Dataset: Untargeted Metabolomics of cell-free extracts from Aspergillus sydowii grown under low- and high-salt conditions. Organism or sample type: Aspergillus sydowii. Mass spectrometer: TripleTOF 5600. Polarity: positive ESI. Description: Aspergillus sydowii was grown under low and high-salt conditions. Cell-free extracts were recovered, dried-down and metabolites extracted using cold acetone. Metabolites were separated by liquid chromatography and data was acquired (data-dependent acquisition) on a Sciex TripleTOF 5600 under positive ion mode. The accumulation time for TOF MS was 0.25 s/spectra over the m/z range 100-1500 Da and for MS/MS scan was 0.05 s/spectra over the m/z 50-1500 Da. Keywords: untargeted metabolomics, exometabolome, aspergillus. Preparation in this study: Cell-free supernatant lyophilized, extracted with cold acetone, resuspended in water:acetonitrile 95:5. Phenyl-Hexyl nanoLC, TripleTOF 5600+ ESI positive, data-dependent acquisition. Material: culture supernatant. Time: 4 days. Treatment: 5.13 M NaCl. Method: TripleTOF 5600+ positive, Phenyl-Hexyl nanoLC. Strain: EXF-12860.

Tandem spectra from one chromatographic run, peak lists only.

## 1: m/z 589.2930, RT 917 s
strong (>30%): 589.2932 375.1765
medium (5-30%): 216.1207 328.1741
weak (<5%): 202.1072 401.1936 123.1154 542.2848 400.2174 335.1497

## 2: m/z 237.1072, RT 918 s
strong (>30%): 237.1066 219.1581 217.1414
medium (5-30%): 193.1589 219.0812 195.0962 151.0378 123.0030 221.0808 219.0999 183.9096 219.1312 125.0604 57.0712 201.1602 165.9071 121.0043
weak (<5%): 163.0359 190.9951 123.1115 179.0320 181.1231 191.1125 219.2066 177.1600 159.1134 149.0329 191.1400

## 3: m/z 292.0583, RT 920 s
strong (>30%): 188.9865 234.0182 158.9759
medium (5-30%): 192.0088 273.9651 202.1076 188.0139 160.9846 160.0776 246.1354 218.9986 123.1161 190.0265 274.1917 204.0174 160.9947 160.0634 159.0725 71.0884 275.1422 234.0516 190.0743 159.0609

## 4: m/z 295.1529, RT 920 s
strong (>30%): 295.1551
medium (5-30%): 249.1610 120.0798 267.1458 277.2090 202.1038 277.1562
weak (<5%): 181.0950 222.1315 277.1408 259.1922 267.1683 250.1253 171.1082 277.2293 81.0711 133.1007 165.0957 277.2501 254.0963 249.1148 243.1464 123.1193 241.1672 249.0153 284.1830 279.0289 165.1338

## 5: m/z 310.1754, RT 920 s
strong (>30%): 151.0861 247.1110 179.0828
medium (5-30%): 179.0431 292.0834 151.0502 264.0948 292.1907 292.2124 274.1765 292.1557 217.1649 245.8942 94.0326 172.1265 229.1019 126.0974 222.1701 176.9736
weak (<5%): 159.0631 291.9050 274.1929 266.1186

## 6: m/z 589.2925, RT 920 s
strong (>30%): 589.2975 375.1730
medium (5-30%): 400.2167 259.1460 328.1724 287.1476 542.2784 202.1056
weak (<5%): 133.0873 216.1200 335.1495 123.1158

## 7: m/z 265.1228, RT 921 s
strong (>30%): 217.1389 219.1562 175.1124 245.1708 247.1217 205.0649
medium (5-30%): 247.1789 103.0243 117.0768 247.1075 179.0496 171.0785 179.0609 248.1215 75.0265 129.0703 173.1009 131.0490 129.0365 237.1656 201.0673 205.0914 145.0732 119.0875 177.0903 166.0853 105.0411 159.9823

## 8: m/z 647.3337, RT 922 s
strong (>30%): 647.3347 433.2150
medium (5-30%): 216.1223 202.1111
weak (<5%): 386.2136 459.2349 393.1845 123.1149

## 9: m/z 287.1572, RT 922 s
strong (>30%): 184.1339 111.1181
medium (5-30%): 229.0130 212.1326 233.1651 145.0526 243.1429 241.0903
weak (<5%): 199.2065 177.1639 155.1298

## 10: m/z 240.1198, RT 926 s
strong (>30%): 182.1179 194.1148 240.1231
medium (5-30%): 136.1097 222.1127
weak (<5%): 126.0527

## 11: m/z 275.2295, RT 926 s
strong (>30%): 212.1626 234.0151 158.9704 188.9835 188.0108 190.0260 229.0163 257.2299 239.0946 229.2155 187.0004 257.1629
medium (5-30%): 182.9666 172.0965 230.1719 160.9885 161.9953 131.9505 211.0048 253.7275 240.1713 233.0942 147.1162 228.9992 189.1302 149.1355 257.0385 239.1523

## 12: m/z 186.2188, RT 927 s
strong (>30%): 186.2205 71.0884 85.1028 169.1960 57.0734 99.1189
medium (5-30%): 113.1336 169.1207
weak (<5%): 133.1012 107.0842 151.1080 151.1183
